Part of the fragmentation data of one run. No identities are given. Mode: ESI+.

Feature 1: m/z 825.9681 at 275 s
215.094 : 9
234.087 : 5
242.022 : 5
243.899 : 6
244.816 : 4
245.880 : 6
246.917 : 6
247.946 : 7
262.893 : 7
263.901 : 8
265.904 : 6
347.943 : 5
356.892 : 6
360.887 : 4
395.259 : 4
431.207 : 4
447.927 : 5
457.933 : 4
467.943 : 5
471.905 : 4
475.031 : 4
485.224 : 4
531.216 : 5
627.844 : 6
675.934 : 5
693.936 : 9
789.994 : 7
825.964 : 100

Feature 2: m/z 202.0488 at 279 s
106.049 : 14
176.019 : 13
177.987 : 9
180.018 : 9
202.050 : 100

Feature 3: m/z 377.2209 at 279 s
98.920 : 12
230.089 : 4
258.983 : 10
298.983 : 12
330.147 : 12
331.217 : 7
342.990 : 9
377.219 : 100

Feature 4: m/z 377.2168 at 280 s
140.965 : 13
184.936 : 11
228.980 : 8
245.024 : 9
262.925 : 5
317.248 : 7
320.911 : 7
377.219 : 100

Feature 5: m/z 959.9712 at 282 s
140.069 : 18
185.128 : 13
250.913 : 12
251.049 : 13
252.135 : 8
261.111 : 9
272.952 : 12
331.095 : 10
348.984 : 10
355.211 : 9
356.897 : 10
439.358 : 14
440.792 : 17
453.965 : 8
473.266 : 17
518.708 : 10
528.847 : 9
623.037 : 14
663.439 : 14
678.944 : 7
825.972 : 16
840.407 : 15
897.052 : 14
937.999 : 15
957.926 : 13
957.982 : 39
958.086 : 7
959.961 : 100

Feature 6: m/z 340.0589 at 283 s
223.063 : 15
229.154 : 20
274.914 : 15
316.851 : 7
338.147 : 16
340.058 : 100

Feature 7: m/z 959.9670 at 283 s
173.078 : 21
305.807 : 20
333.203 : 16
382.183 : 23
433.945 : 16
454.932 : 19
677.985 : 13
741.160 : 13
766.437 : 7
778.829 : 13
790.007 : 14
825.991 : 18
826.952 : 14
855.450 : 14
901.641 : 10
941.328 : 14
942.001 : 17
957.969 : 10
958.018 : 34
959.971 : 100

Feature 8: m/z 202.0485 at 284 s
131.978 : 13
149.136 : 14
155.066 : 16
202.048 : 100

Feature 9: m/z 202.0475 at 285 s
122.561 : 7
178.982 : 5
197.996 : 6
202.051 : 100

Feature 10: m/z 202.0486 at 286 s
87.036 : 5
161.098 : 8
177.956 : 16
183.968 : 13
202.049 : 100

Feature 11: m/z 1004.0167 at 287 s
155.071 : 11
205.933 : 6
226.050 : 8
431.133 : 7
487.020 : 9
538.971 : 9
574.575 : 5
583.756 : 6
612.979 : 8
621.921 : 4
708.866 : 9
724.990 : 3
752.388 : 6
899.080 : 7
943.794 : 10
943.863 : 4
943.984 : 100
944.985 : 41
946.010 : 6
983.136 : 6
985.997 : 5

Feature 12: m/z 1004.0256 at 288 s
171.914 : 4
209.059 : 11
244.126 : 17
333.163 : 10
422.231 : 13
431.158 : 7
451.824 : 8
462.101 : 8
492.303 : 13
497.903 : 6
643.341 : 5
669.021 : 10
685.802 : 8
909.878 : 8
943.830 : 28
943.873 : 11
943.999 : 100
944.971 : 31
945.895 : 4
957.625 : 4

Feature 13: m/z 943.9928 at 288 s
138.915 : 10
199.101 : 5
200.890 : 6
367.174 : 5
380.772 : 13
411.201 : 8
506.937 : 10
527.145 : 7
566.874 : 5
618.374 : 6
630.335 : 4
675.930 : 6
686.043 : 5
703.928 : 6
711.369 : 7
776.976 : 3
789.981 : 2
822.928 : 3
846.980 : 4
858.512 : 3
902.014 : 6
939.382 : 4
944.005 : 100

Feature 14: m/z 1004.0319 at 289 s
173.067 : 9
205.103 : 9
307.910 : 7
339.158 : 11
433.228 : 9
577.000 : 4
604.117 : 9
690.694 : 7
716.378 : 7
720.099 : 7
723.229 : 8
795.327 : 8
814.380 : 7
837.366 : 4
854.161 : 9
897.424 : 6
943.875 : 2
943.981 : 100
944.814 : 5
945.001 : 37
946.006 : 9
960.382 : 11

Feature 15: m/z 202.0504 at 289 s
174.054 : 13
177.964 : 14
177.983 : 11
202.047 : 100

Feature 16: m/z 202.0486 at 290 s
87.032 : 16
90.941 : 18
144.000 : 13
174.928 : 9
196.990 : 11
202.048 : 100

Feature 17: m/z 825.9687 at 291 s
142.832 : 6
150.993 : 7
205.074 : 6
243.058 : 8
243.893 : 10
244.879 : 11
245.891 : 7
246.881 : 11
255.111 : 6
263.908 : 10
266.885 : 9
284.980 : 7
315.892 : 9
319.913 : 7
321.923 : 8
331.213 : 6
357.904 : 7
379.231 : 8
447.929 : 11
469.907 : 6
488.914 : 8
540.075 : 7
575.396 : 6
581.933 : 15
689.826 : 8
693.941 : 12
729.925 : 8
825.966 : 100

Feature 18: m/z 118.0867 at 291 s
94.925 : 12
118.086 : 100

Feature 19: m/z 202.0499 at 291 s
106.046 : 15
141.928 : 10
154.990 : 6
184.972 : 10
202.050 : 100

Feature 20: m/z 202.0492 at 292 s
143.049 : 8
159.966 : 11
162.034 : 9
177.980 : 15
202.049 : 100

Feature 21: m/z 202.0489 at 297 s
159.101 : 9
170.955 : 4
202.047 : 100

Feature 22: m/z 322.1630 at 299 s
118.086 : 100
238.926 : 53
263.123 : 70
264.128 : 45
282.141 : 47
298.007 : 62

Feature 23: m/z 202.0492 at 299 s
177.986 : 7
184.173 : 9
202.048 : 100

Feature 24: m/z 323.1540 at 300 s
112.081 : 71
153.056 : 94
194.109 : 54
225.121 : 59
263.138 : 74
265.260 : 100
268.046 : 52
295.077 : 57

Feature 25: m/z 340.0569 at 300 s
85.101 : 23
122.105 : 6
278.165 : 21
316.041 : 16
337.868 : 21
340.059 : 100

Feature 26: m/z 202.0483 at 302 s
132.100 : 12
177.980 : 30
182.039 : 10
202.048 : 100

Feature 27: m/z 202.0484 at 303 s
79.968 : 35
87.032 : 100
177.978 : 73

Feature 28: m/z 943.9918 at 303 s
183.102 : 6
307.823 : 7
372.926 : 5
423.370 : 5
657.956 : 5
773.976 : 6
811.110 : 3
829.190 : 8
900.074 : 8
940.010 : 2
943.994 : 100

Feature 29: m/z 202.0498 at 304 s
119.129 : 4
156.041 : 2
161.971 : 5
164.929 : 11
174.027 : 13
174.074 : 3
177.981 : 8
200.047 : 4
202.049 : 100

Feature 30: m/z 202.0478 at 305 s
164.928 : 8
194.918 : 13
202.047 : 100

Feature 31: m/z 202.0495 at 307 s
86.040 : 12
131.976 : 12
133.987 : 9
137.962 : 4
159.967 : 17
174.060 : 7
202.050 : 100

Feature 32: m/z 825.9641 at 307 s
226.937 : 9
245.886 : 16
247.932 : 8
264.884 : 14
266.887 : 18
274.973 : 13
282.893 : 11
291.934 : 7
299.914 : 7
299.940 : 10
305.906 : 9
337.887 : 8
354.873 : 7
355.903 : 13
358.892 : 10
471.910 : 13
482.955 : 9
559.913 : 7
581.930 : 10
582.940 : 9
583.926 : 8
583.946 : 9
694.961 : 16
695.907 : 9
695.960 : 11
764.664 : 9
822.991 : 8
825.959 : 100

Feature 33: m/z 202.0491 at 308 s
142.092 : 14
183.113 : 10
185.094 : 10
202.050 : 100

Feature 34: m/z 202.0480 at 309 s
87.036 : 25
144.064 : 14
148.019 : 18
202.049 : 100

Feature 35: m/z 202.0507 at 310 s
87.032 : 11
167.147 : 10
202.051 : 100

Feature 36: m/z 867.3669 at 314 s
437.157 : 2
437.185 : 3
453.024 : 4
453.102 : 5
453.165 : 100
454.170 : 18
455.162 : 13
456.181 : 2
457.106 : 2
469.224 : 2
473.263 : 2

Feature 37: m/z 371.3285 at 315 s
129.100 : 42
147.109 : 100
169.901 : 64
172.064 : 23
215.190 : 52
227.904 : 79
235.096 : 50
277.088 : 46
315.194 : 48

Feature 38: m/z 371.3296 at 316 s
84.065 : 13
123.117 : 11
129.102 : 9
130.105 : 8
139.021 : 3
147.068 : 7
149.130 : 9
159.081 : 7
167.106 : 6
201.076 : 8
259.040 : 7
269.926 : 8
286.834 : 8
314.871 : 11
319.139 : 6
343.181 : 7
369.129 : 10
371.330 : 100

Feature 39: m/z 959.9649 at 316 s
250.797 : 18
345.933 : 23
350.955 : 19
437.201 : 37
546.145 : 11
597.107 : 15
601.961 : 23
608.191 : 8
652.925 : 7
693.030 : 18
706.945 : 29
812.141 : 11
825.954 : 7
879.404 : 11
879.444 : 10
895.953 : 13
925.250 : 5
957.994 : 37
959.971 : 100

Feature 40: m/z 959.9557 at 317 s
117.089 : 20
268.979 : 15
388.683 : 5
437.185 : 10
469.921 : 9
473.273 : 7
582.939 : 16
597.674 : 16
680.703 : 18
701.993 : 18
761.305 : 10
769.937 : 10
783.793 : 5
899.058 : 8
957.034 : 10
957.986 : 54
959.959 : 100

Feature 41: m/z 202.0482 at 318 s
84.001 : 8
143.006 : 12
185.023 : 12
202.047 : 100

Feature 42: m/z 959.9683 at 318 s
155.066 : 15
258.103 : 5
391.112 : 9
420.971 : 12
453.042 : 8
469.938 : 5
475.171 : 11
524.889 : 9
552.756 : 9
565.961 : 9
642.953 : 6
649.512 : 13
662.937 : 5
667.771 : 7
677.032 : 5
691.939 : 7
693.966 : 8
706.075 : 10
778.862 : 8
806.956 : 15
821.801 : 14
870.747 : 3
877.867 : 4
902.026 : 7
957.971 : 32
959.955 : 100

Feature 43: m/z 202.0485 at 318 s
162.753 : 7
202.050 : 100

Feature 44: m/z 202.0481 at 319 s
95.086 : 12
142.097 : 7
161.084 : 9
161.992 : 9
202.047 : 100

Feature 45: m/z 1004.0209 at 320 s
183.067 : 13
205.106 : 9
305.014 : 7
376.985 : 11
389.002 : 7
545.745 : 5
556.809 : 7
646.234 : 7
654.044 : 8
745.753 : 8
749.306 : 8
773.885 : 3
804.106 : 6
829.725 : 4
855.156 : 6
887.977 : 4
909.229 : 4
922.468 : 3
943.863 : 8
943.996 : 100
944.993 : 38
945.067 : 7
945.712 : 5
945.990 : 4
946.042 : 6
946.491 : 3

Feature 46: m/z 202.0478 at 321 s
86.105 : 10
169.089 : 16
177.981 : 8
178.973 : 8
183.028 : 8
202.049 : 100

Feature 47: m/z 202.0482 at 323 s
159.970 : 9
177.988 : 6
202.051 : 100

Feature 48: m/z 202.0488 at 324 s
144.002 : 10
177.989 : 6
181.052 : 3
186.155 : 9
202.046 : 100

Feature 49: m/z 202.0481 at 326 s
87.024 : 3
143.008 : 14
174.057 : 8
185.119 : 14
187.063 : 13
187.958 : 12
202.047 : 100

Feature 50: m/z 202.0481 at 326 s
117.993 : 19
141.938 : 9
202.047 : 100

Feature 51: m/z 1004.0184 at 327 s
260.912 : 19
305.156 : 13
352.232 : 7
404.876 : 14
439.194 : 9
488.685 : 14
564.755 : 15
667.351 : 7
713.809 : 9
721.000 : 7
729.027 : 14
744.932 : 14
786.115 : 21
802.843 : 24
805.840 : 7
824.308 : 7
845.130 : 9
943.863 : 12
943.905 : 15
943.989 : 100
944.971 : 53
946.563 : 7
948.785 : 10
953.416 : 5

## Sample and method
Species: Staphylococcus aureus
Mass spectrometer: maXis
Preparation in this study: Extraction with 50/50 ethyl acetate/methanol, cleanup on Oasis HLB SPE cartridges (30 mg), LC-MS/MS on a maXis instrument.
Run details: material: bacterial isolate extract; extract: ethyl acetate/methanol 50/50, SPE Oasis HLB; clinical group: atopic dermatitis
Study: Staphylococcus aureus with Solid Phase Extraction
